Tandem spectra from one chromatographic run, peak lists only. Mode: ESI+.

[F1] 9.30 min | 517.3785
15–50 %: 125.1035 / 133.9755 / 158.8179 / 198.7970 / 216.9167 / 226.9520 / 233.9719 / 243.9364 / 244.9171 / 253.9922 / 268.9042 / 268.9695 / 301.1809 / 357.6606 / 492.8392 / 502.6794 / 506.7260 / 507.4880 / 514.8544 / 515.3566 | > 50 %: 233.1127 / 234.1192

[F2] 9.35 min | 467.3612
4–15 %: 161.7988 | 15–50 %: 392.3156 | > 50 %: 128.9594 / 177.1257 / 213.1658 / 226.9436 / 293.2983 / 347.1423 / 347.9660 / 354.2914 / 423.8810 / 425.3369 / 429.1094 / 429.3611 / 429.4104 / 446.3526 / 454.3143 / 465.2354

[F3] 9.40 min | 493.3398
15–50 %: 261.0239 / 348.9720 / 361.1984 / 483.9518 / 488.6702 / 489.3744 | > 50 %: 173.1611 / 226.9412 / 319.0391 / 326.8830 / 327.2394 / 349.2328 / 350.2336 / 360.9185 / 362.9367 / 381.3189 / 398.2662 / 422.8765 / 437.2857 / 449.3420 / 491.2491 / 491.3671

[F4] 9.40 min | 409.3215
4–15 %: 393.2929 | 15–50 %: 187.1381 / 222.1828 / 226.9520 / 266.8572 / 407.2374 / 407.3297 | > 50 %: 409.3218

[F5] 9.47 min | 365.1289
≤ 4 %: 135.0016 / 159.9676 / 185.9849 / 249.7576 / 320.8609 / 325.9687 / 340.7509 / 347.0885 / 353.0355 / 358.2717 / 361.0158 / 363.1253 / 363.1594 | 4–15 %: 158.9653 / 213.2693 / 243.1026 / 252.8718 / 309.2036 / 357.0521 / 363.2151 | 15–50 %: 226.9499 | > 50 %: 365.1342

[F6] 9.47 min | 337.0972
15–50 %: 123.8923 / 200.9510 / 239.1066 / 254.2378 / 254.2886 / 308.7697 | > 50 %: 95.0914 / 132.9928 / 147.8123 / 167.9955 / 199.7902 / 212.1981 / 249.2671 / 282.2664 / 321.3103 / 335.1819

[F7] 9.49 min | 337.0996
4–15 %: 97.0992 / 121.0993 / 123.9634 / 128.0992 / 153.0511 / 184.1657 / 199.1806 / 215.2362 / 243.2242 / 254.7845 / 298.1747 / 299.9129 / 333.9921 / 335.2154 | 15–50 %: 335.1534 | > 50 %: 337.1012

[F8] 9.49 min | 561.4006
4–15 %: 98.0646 / 158.9575 / 254.2542 / 281.2980 / 324.2754 / 339.0306 / 386.8458 / 446.2838 / 450.8744 / 475.2990 / 491.2691 / 551.9748 / 558.3715 / 558.4150 / 558.9925 / 559.3970 / 559.4414 / 559.5197 | 15–50 %: 255.2835 / 259.9186 / 556.7783 | > 50 %: 561.4044

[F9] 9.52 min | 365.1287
≤ 4 %: 227.9569 / 295.0933 / 324.2542 / 351.0424 / 361.2362 / 362.9064 / 363.1529 / 363.2401 | 4–15 %: 78.8778 / 90.9740 / 119.1536 / 243.1003 / 252.8757 / 252.9264 / 277.1112 / 324.3044 / 328.3745 / 339.6506 / 347.2156 | 15–50 %: 158.9644 / 226.9495 | > 50 %: 365.1326

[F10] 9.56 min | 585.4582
4–15 %: 145.1005 / 176.1545 / 232.2417 / 255.2265 / 407.6672 / 420.8734 / 430.9078 / 476.4630 / 489.4581 / 566.8367 / 583.3776 | 15–50 %: 253.2240 / 407.8200 / 411.3630 / 515.8913 / 517.5110 / 518.3989 / 582.4932 / 583.2934 / 583.4160 / 583.5255 | > 50 %: 583.4816

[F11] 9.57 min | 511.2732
4–15 %: 367.9515 / 508.5847 / 509.4200 / 509.6042 | 15–50 %: 133.0687 / 144.9279 / 216.8923 / 226.9610 / 387.1907 / 443.3122 / 508.3289 / 509.3256 | > 50 %: 142.9397

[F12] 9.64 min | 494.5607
4–15 %: 264.0398 / 353.2730 / 451.3705 / 470.5652 / 483.1695 / 492.2991 | 15–50 %: 158.9656 / 226.9526 / 242.2822 / 261.7679 / 268.3066 / 269.2986 / 270.3162 / 271.3168 / 294.9264 / 361.2068 / 362.9250 / 378.6505 / 430.9193 / 466.3693 / 491.8576 | > 50 %: 494.5630

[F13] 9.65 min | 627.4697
15–50 %: 117.0880 / 213.1977 / 271.1635 / 308.2929 / 311.2945 / 322.3216 / 323.3273 / 385.2865 / 420.8873 / 453.3940 / 562.9540 / 598.8223 / 624.4130 / 624.5811 / 625.0538 / 625.3096 / 625.4614 / 625.4900 / 625.7656 / 625.9341 | > 50 %: 624.7404 / 627.4720

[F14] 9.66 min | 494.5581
≤ 4 %: 271.3182 / 296.1856 | 4–15 %: 193.1212 / 226.9545 / 241.8610 / 268.2903 / 270.3088 / 270.3317 / 293.1550 / 294.9366 / 303.9186 / 361.3278 / 362.9189 / 371.1586 / 373.8630 / 415.4773 / 420.0172 / 420.8824 / 489.2037 / 492.2416 | > 50 %: 494.5629

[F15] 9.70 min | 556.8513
15–50 %: 270.9112 | > 50 %: 142.9392 / 226.9529 / 250.1899 / 261.1466 / 280.2716 / 333.1170 / 411.3534 / 412.3835 / 420.8862 / 422.8856 / 488.8912 / 513.3909 / 521.8724 / 532.2540 / 552.3506 / 552.8887 / 553.3989 / 554.2983 / 554.3826 / 554.4576 / 554.5419

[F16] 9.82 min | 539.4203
4–15 %: 200.8616 / 200.9427 / 210.1454 / 250.2559 / 251.2676 / 254.9407 / 336.9566 / 362.9258 / 372.7668 / 384.9972 / 455.7021 / 504.8131 / 506.8767 / 522.5053 / 523.4913 / 536.3621 / 536.6826 / 537.0261 / 537.3461 | 15–50 %: 336.9210 / 536.8600 | > 50 %: 539.4263

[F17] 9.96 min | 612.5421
15–50 %: 294.2743 / 306.2935 / 430.9258 / 609.5617 / 610.5891 | > 50 %: 106.9641 / 200.9494 / 204.0593 / 256.1790 / 283.2591 / 305.3259 / 355.0789 / 450.3483 / 548.3032 / 549.1937 / 587.1040 / 590.0688 / 592.6971 / 599.6368 / 610.0680 / 610.1810 / 610.3974

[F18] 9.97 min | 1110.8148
> 50 %: 226.9460 / 281.2425 / 305.1938 / 306.9034 / 362.9296 / 365.1406 / 430.9117 / 498.9009 / 547.4367 / 566.8814 / 567.8817 / 620.4602 / 634.8781 / 702.8669 / 770.8552 / 799.3421 / 974.8105 / 1042.2888 / 1084.7828 / 1106.7422 / 1107.9873 / 1109.2797

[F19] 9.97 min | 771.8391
4–15 %: 147.1219 / 294.9385 / 469.3188 / 470.3197 / 635.9095 / 723.7327 / 743.5388 / 750.1475 / 769.4755 | 15–50 %: 158.9626 / 362.9248 / 428.1332 / 481.1203 / 498.8941 / 566.8663 / 702.8587 / 726.4767 / 768.2283 / 769.5183 / 769.9670 | > 50 %: 226.9526 / 634.8773

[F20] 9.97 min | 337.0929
15–50 %: 139.1620 | > 50 %: 126.9400 / 252.8766 / 256.1981 / 257.7136 / 268.9659 / 279.1369 / 284.0164 / 333.0230 / 335.1367 / 335.2008 / 335.2824

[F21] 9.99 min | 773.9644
15–50 %: 232.8950 / 277.1716 / 294.9520 / 363.9266 / 430.8937 / 492.8913 / 498.9108 / 566.8555 / 566.9163 / 566.9520 / 593.4579 / 624.9248 / 634.8693 / 642.6619 / 703.9029 / 733.4508 / 736.9965 / 753.8640 / 754.3231 / 771.3423 | > 50 %: 226.9536 / 362.9229

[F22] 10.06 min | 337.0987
15–50 %: 333.3863 | > 50 %: 110.0011 / 196.9126 / 241.1932 / 252.8608 / 258.9612 / 308.8941 / 319.8405 / 324.3808 / 335.2095

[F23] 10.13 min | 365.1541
4–15 %: 317.8094 | 15–50 %: 121.9929 / 162.0471 / 175.1263 / 207.2561 / 238.9850 | > 50 %: 159.9686 / 226.9515 / 265.2575 / 304.8634 / 340.3783 / 344.9875

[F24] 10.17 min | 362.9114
4–15 %: 164.2052 | 15–50 %: 278.0206 / 319.2391 / 331.9087 | > 50 %: 198.9286 / 200.8591 / 226.9587 / 247.1332 / 250.0831 / 255.9368 / 298.8877 / 324.1118 / 344.9579 / 345.3795 / 347.1869 / 351.7784 / 355.0824

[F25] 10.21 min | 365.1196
15–50 %: 320.3747 / 343.7430 | > 50 %: 236.1382 / 281.7133 / 316.9071 / 344.1896 / 344.3632

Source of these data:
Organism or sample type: Homo sapiens
Mass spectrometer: maXis
Study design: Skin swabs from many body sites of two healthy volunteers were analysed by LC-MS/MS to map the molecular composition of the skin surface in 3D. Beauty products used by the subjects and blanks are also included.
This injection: method: electrospray ionization (positive), C18 reverse phase, maXis Impact; clinical group: healthy; material: skin swab; extract: ethanol-water (1:1)
Title: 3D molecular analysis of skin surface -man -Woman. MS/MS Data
